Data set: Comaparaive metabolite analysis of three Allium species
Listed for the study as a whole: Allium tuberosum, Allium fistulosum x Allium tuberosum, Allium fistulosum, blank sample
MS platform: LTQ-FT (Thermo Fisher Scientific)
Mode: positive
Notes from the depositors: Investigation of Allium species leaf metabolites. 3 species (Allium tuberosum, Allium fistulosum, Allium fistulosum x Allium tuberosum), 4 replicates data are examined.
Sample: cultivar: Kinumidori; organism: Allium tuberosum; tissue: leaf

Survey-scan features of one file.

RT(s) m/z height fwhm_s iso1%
629 402.088 7.3e4 12 -
629 1206.083 6.2e4 8 37
629 700.062 5.7e4 8 54
629 604.049 5.6e4 8 -
629 230.990 5.3e4 12 -
629 409.019 4.7e4 16 30
629 796.075 3.8e4 8 -
629 385.061 3.6e4 10 -
629 234.061 3.5e4 10 -
629 601.047 3.4e4 13 -
629 786.142 3.1e4 8 -
629 436.985 2.7e4 13 -
629 619.058 2.3e4 10 -
629 508.035 2.3e4 8 -
629 437.984 2.0e4 16 -
629 596.063 1.8e4 8 -
630 630.000 6.8e4 13 -
630 822.027 2.3e4 10 -
630 627.087 2.3e4 7 -
630 819.116 1.9e4 7 -
630 1067.974 1.7e4 10 -
632 256.139 7.8e4 7 -
632 249.206 5.5e4 47 19
632 448.166 3.8e4 10 -
632 294.264 2.9e4 98 -
632 801.308 2.2e4 18 -
632 723.101 2.0e4 7 -
632 236.184 1.9e4 45 -
632 208.064 1.7e4 10 -
632 1103.703 1.7e4 44 -
634 210.061 1.1e5 8 -
634 477.218 7.1e4 8 -
634 677.086 4.8e4 10 -
634 676.079 4.2e4 10 -
634 484.051 3.6e4 11 -
634 195.088 2.9e4 27 -
634 647.125 2.5e4 15 -
634 647.076 2.4e4 20 -
634 324.207 1.7e4 37 -
635 485.059 9.3e4 10 14
637 329.007 8.2e4 28 -
637 906.429 4.8e4 27 80
637 333.986 3.4e4 34 -
637 287.980 2.3e4 17 -
638 266.233 2.1e4 23 -
642 332.978 1.8e4 31 -
645 224.012 1.9e4 9 -
647 208.064 2.1e4 31 -
649 182.081 1.7e4 9 -
650 540.946 2.5e4 18 -
650 266.232 2.3e4 9 -
650 224.012 2.3e4 16 -
654 195.088 2.1e4 14 -
666 274.006 1.6e4 27 -
669 332.134 1.1e5 13 18
669 235.181 9.7e4 8 -
669 329.006 2.8e4 15 -
669 266.232 2.6e4 76 -
671 609.260 2.3e4 39 25
673 224.012 2.7e4 23 -
674 207.159 1.5e4 43 -
676 198.185 1.5e4 10 -
681 193.554 3.2e4 7 -
681 469.353 2.5e4 25 -
681 195.088 2.4e4 15 -
686 277.088 5.5e4 11 21
686 349.045 4.2e4 9 -
686 455.048 3.7e4 16 -
686 1146.752 2.0e4 19 -
688 340.109 1.0e5 11 21
688 548.204 6.9e4 7 41
688 444.156 6.8e4 9 41
688 470.108 6.4e4 11 -
688 609.290 4.6e4 15 36
688 249.206 4.1e4 16 -
688 350.053 3.6e4 14 -
688 662.135 3.3e4 11 -
688 810.433 2.7e4 14 45
688 454.040 2.6e4 16 -
688 663.143 2.3e4 11 -
688 1118.721 2.2e4 93 60
688 517.122 2.0e4 11 -
688 678.202 1.9e4 9 -
688 309.027 1.9e4 14 -
688 256.575 1.5e4 9 -
690 209.102 5.0e4 14 -
690 417.197 3.0e4 5 -
690 286.150 2.8e4 7 -
690 226.128 2.7e4 12 -
690 314.181 2.1e4 9 -
690 390.176 2.0e4 12 -
690 540.170 1.8e4 7 -
691 193.554 4.0e4 9 -
693 235.181 1.0e5 7 -
695 195.088 2.6e4 30 -
697 224.012 2.4e4 23 -
700 182.081 3.5e4 23 -
700 223.108 2.6e4 30 -
703 329.006 2.0e4 19 -
712 784.271 5.8e4 7 -
712 173.128 5.5e4 11 -
716 380.300 1.8e4 11 -
718 235.180 1.0e5 18 5
718 173.128 5.0e4 11 -
720 253.128 7.5e4 5 -
720 208.063 4.0e4 5 -
720 377.041 2.2e4 25 -
721 384.222 1.7e4 11 -
723 208.064 1.0e5 5 -
723 270.155 6.8e4 9 -
723 460.184 5.7e4 7 -
727 195.088 2.5e4 20 -
728 235.180 1.1e5 25 20
730 300.144 8.0e4 5 -
732 810.898 2.6e4 21 -
732 810.432 2.0e4 13 -
734 274.006 2.9e4 61 -
735 266.232 2.3e4 58 -
735 765.229 1.9e4 6 -
737 609.290 4.1e4 80 30
739 132.101 1.9e4 5 -
741 182.081 5.2e4 5 -
743 223.108 6.9e4 10 -
743 380.300 4.6e4 10 -
744 962.332 9.5e4 7 -
744 384.222 4.1e4 16 -
744 434.201 3.9e4 7 -
744 778.295 3.2e4 7 -
746 629.191 2.0e4 22 -
748 610.210 2.8e4 31 -
753 612.207 2.0e4 50 -
753 376.042 1.9e4 167 -
755 235.181 1.0e5 11 -
755 798.286 6.1e4 21 30
755 297.100 3.9e4 8 -
755 428.195 2.1e4 12 -
757 224.012 3.6e4 80 -
759 364.160 4.1e4 8 -
761 270.155 4.9e4 8 -
765 390.212 5.5e4 8 -
767 912.353 9.0e4 11 39
767 384.222 8.9e4 11 -
767 910.337 5.3e4 13 48
767 132.102 4.8e4 7 -
767 173.127 4.4e4 9 -
769 173.129 6.4e4 17 -
769 380.300 3.5e4 11 -
769 396.222 3.5e4 9 -
769 778.295 2.9e4 11 -
770 609.258 3.1e4 89 27
770 418.093 3.0e4 11 -
770 647.201 2.3e4 11 -
770 198.185 1.8e4 35 -
772 274.006 3.4e4 9 -
778 270.155 5.0e4 7 -
780 300.090 3.6e4 7 -
780 195.088 2.3e4 23 -
782 383.145 7.8e4 7 -
782 796.271 6.9e4 19 -
782 810.399 3.4e4 21 -
784 235.181 1.1e5 15 -
784 371.145 9.1e4 17 -
784 779.244 7.5e4 21 28
785 418.094 5.6e4 10 -
785 761.234 2.2e4 21 -
785 647.203 1.8e4 14 -
791 418.134 4.1e4 8 -
791 142.097 2.6e4 12 -
791 294.264 2.6e4 27 -
791 609.259 2.4e4 24 -
791 540.612 2.2e4 48 -
791 797.274 2.1e4 21 -
791 391.284 2.0e4 23 -
791 554.175 1.7e4 27 -
799 295.139 3.8e4 10 -
799 249.206 3.6e4 104 -
799 312.165 3.3e4 8 -
799 265.128 2.2e4 12 -
803 297.154 1.9e4 8 -
805 294.264 2.7e4 18 -
805 142.097 2.1e4 24 -
805 364.160 2.0e4 12 -
809 432.222 2.8e4 12 -
809 810.433 2.5e4 92 -
809 540.946 2.3e4 39 -
809 539.614 1.6e4 26 -
813 274.007 3.9e4 50 -
813 268.061 2.1e4 56 -
817 300.108 2.2e4 13 -
819 265.129 7.0e4 12 22
821 1146.752 2.5e4 23 67
821 201.054 2.2e4 9 -
821 942.474 2.0e4 27 98
823 531.264 1.0e5 11 -
823 310.186 9.6e4 11 19
823 292.088 6.3e4 9 -
823 546.275 5.2e4 8 -
823 365.053 4.3e4 9 -
823 364.045 3.2e4 13 -
823 303.084 2.7e4 19 -
823 359.066 2.6e4 9 -
823 221.567 1.9e4 13 -
824 537.149 3.3e4 162 -
824 300.165 2.1e4 8 -
824 268.061 2.1e4 15 -
826 745.372 1.5e4 11 -
828 533.280 1.1e5 9 -
828 367.069 3.9e4 9 -
828 366.061 1.9e4 7 -
830 432.223 2.3e4 11 -
832 294.264 2.5e4 148 -
832 298.186 2.5e4 11 -
832 391.284 2.4e4 83 -
834 270.155 8.3e4 18 -
834 253.128 7.7e4 20 -
834 469.353 4.2e4 190 -
834 610.294 1.7e4 104 -
837 274.006 4.0e4 15 -
837 284.062 2.2e4 21 -
841 539.613 1.7e4 11 -
843 353.053 2.1e4 16 -
844 268.061 1.9e4 32 -
844 480.157 1.6e4 66 -
846 142.097 2.4e4 41 -
848 224.012 4.1e4 8 -
850 274.006 4.0e4 17 -
851 346.079 2.8e4 11 -
851 306.999 1.6e4 42 -
851 381.035 1.5e4 98 -
853 198.112 1.6e4 6 -
854 361.139 1.8e4 10 -
854 201.587 1.7e4 15 -
856 397.092 2.1e4 6 -
857 142.097 2.3e4 17 -
857 330.082 1.9e4 41 -
859 274.007 3.7e4 26 -
859 747.117 2.1e4 7 -
859 622.765 1.8e4 8 -
861 224.012 4.7e4 49 -
861 344.086 2.8e4 10 -
861 345.086 2.6e4 8 -
861 818.412 2.0e4 47 -
863 1495.657 1.5e4 15 -
864 377.041 2.7e4 130 -
864 198.185 1.7e4 46 -
866 195.088 3.2e4 138 -
868 380.032 9.1e4 299 -
868 142.098 2.1e4 10 -
869 198.112 3.9e4 7 -
869 239.139 3.0e4 7 -
869 539.611 1.6e4 12 -
873 224.012 4.3e4 9 -
875 417.126 4.6e4 11 20
875 142.097 2.3e4 24 -
875 539.622 1.7e4 14 -
876 269.809 1.5e4 11 -
880 329.007 1.5e4 43 -
882 166.086 6.2e4 5 -
882 267.144 3.3e4 11 -
884 198.185 1.5e4 14 -
886 267.144 5.7e4 7 -
886 284.170 1.9e4 12 -
887 810.373 3.5e4 108 81
889 609.289 5.6e4 69 -
889 462.233 1.6e4 12 -
891 432.222 3.4e4 12 -
892 166.087 6.1e4 12 -
892 166.085 5.0e4 10 -
892 818.912 1.6e4 38 -
894 166.087 6.5e4 7 -
894 207.111 5.9e4 8 -
894 414.284 5.1e4 8 -
894 1495.660 1.8e4 24 -
901 249.206 3.6e4 19 -
903 540.946 3.3e4 73 -
904 142.097 2.6e4 9 -
906 609.259 3.7e4 68 25
906 376.042 2.5e4 106 -
908 220.118 4.7e4 7 -
910 539.619 1.5e4 14 -
911 746.234 2.2e4 13 -
913 249.206 4.1e4 15 -
913 281.159 3.8e4 14 -
913 729.208 3.3e4 11 -
913 324.202 2.9e4 10 -
913 142.097 2.9e4 11 -
913 711.198 2.2e4 10 -
913 279.144 1.5e4 15 -
915 296.170 8.6e4 13 -
915 632.215 7.5e4 6 -
915 935.266 3.9e4 12 40
915 354.073 2.6e4 6 -
915 250.129 1.9e4 6 -
915 208.062 1.5e4 15 -
916 379.038 3.8e4 179 -
916 573.189 3.7e4 9 -
916 376.106 2.4e4 18 -
918 220.119 1.5e4 8 -
919 198.185 1.5e4 23 -
921 267.144 3.1e4 9 -
922 224.012 4.9e4 36 -
925 354.082 1.1e5 17 -
925 354.070 6.9e4 14 30
925 354.085 3.5e4 17 -
925 634.231 3.3e4 8 -
925 720.267 2.2e4 16 -
927 152.020 5.7e4 8 -
927 470.357 1.7e4 23 -
928 541.281 1.5e4 39 -
930 413.202 1.5e4 11 -
932 367.196 3.0e4 9 -
932 463.094 2.1e4 11 -
934 444.093 4.1e4 16 -
934 142.098 3.1e4 13 -
936 377.041 3.2e4 97 -
938 224.012 4.9e4 25 -
939 195.088 2.6e4 44 -
941 442.077 3.7e4 13 -
941 142.097 3.2e4 26 -
943 296.170 2.7e4 16 -
945 773.177 2.1e4 8 -
949 919.271 5.5e4 12 67
949 279.144 2.2e4 14 -
949 480.157 1.6e4 27 -
951 554.110 7.8e4 16 -
951 281.159 6.5e4 10 -
951 935.267 1.9e4 8 -
955 609.261 3.5e4 21 -
955 628.194 1.6e4 108 -
957 376.042 2.5e4 19 -
959 224.012 5.2e4 63 -
959 381.035 2.3e4 108 -
963 142.097 3.7e4 39 -
965 455.097 5.2e4 14 60
965 537.149 3.0e4 51 -
965 284.207 2.3e4 10 -
967 224.012 5.0e4 12 -
967 800.174 4.2e4 8 80
967 434.583 3.0e4 10 -
967 826.125 2.9e4 8 -
967 827.132 2.9e4 8 -
967 873.139 1.8e4 10 -
967 224.186 1.6e4 82 -
969 810.399 5.0e4 70 -
971 266.234 2.3e4 12 -
973 227.983 1.6e4 59 -
975 224.012 3.9e4 13 -
975 198.185 1.8e4 49 -
976 194.030 3.5e4 5 -
978 281.159 4.6e4 11 -
978 539.623 1.7e4 18 -
978 324.207 1.5e4 18 -
980 194.030 9.6e4 7 -
980 235.057 6.2e4 5 -
980 715.505 2.6e4 12 -
982 518.172 3.4e4 7 -
983 421.170 2.6e4 9 -
983 933.423 1.7e4 9 -
985 703.210 3.5e4 11 -
985 420.095 2.5e4 14 -
985 425.074 2.5e4 12 -
987 325.149 6.4e4 11 -
987 342.176 4.7e4 14 -
987 298.097 4.2e4 7 -
987 231.064 3.3e4 11 -
987 666.317 2.4e4 9 -
987 649.291 2.3e4 9 -
989 377.041 3.6e4 76 -
989 503.187 2.2e4 7 -
990 554.111 6.9e4 16 33
992 818.912 1.8e4 7 -
994 415.117 5.2e4 11 -
994 142.097 3.4e4 42 -
994 298.186 1.5e4 7 -
996 281.159 5.5e4 11 -
998 312.107 5.2e4 9 -
998 539.615 1.7e4 29 -
998 359.749 1.5e4 34 -
1001 329.134 3.0e4 11 -
1001 391.284 2.5e4 59 -
1003 266.232 3.7e4 40 -
1003 306.999 2.5e4 119 -
1003 294.264 2.2e4 82 -
1008 859.214 6.2e4 9 46
1010 724.174 4.2e4 19 -
1012 723.974 6.9e4 21 -
1012 723.774 6.2e4 21 -
1012 723.574 3.8e4 19 50
1012 603.980 3.0e4 13 -
1012 142.098 2.6e4 11 -
1014 307.169 5.0e4 9 -
1014 239.567 4.0e4 11 -
1014 301.128 2.0e4 11 -
1014 373.077 1.9e4 22 -
1016 603.814 4.3e4 22 -
1016 444.093 3.7e4 11 -
1016 318.155 3.1e4 7 -
1016 909.400 2.0e4 15 -
1018 603.480 9.6e4 24 -
1018 603.313 8.7e4 24 91
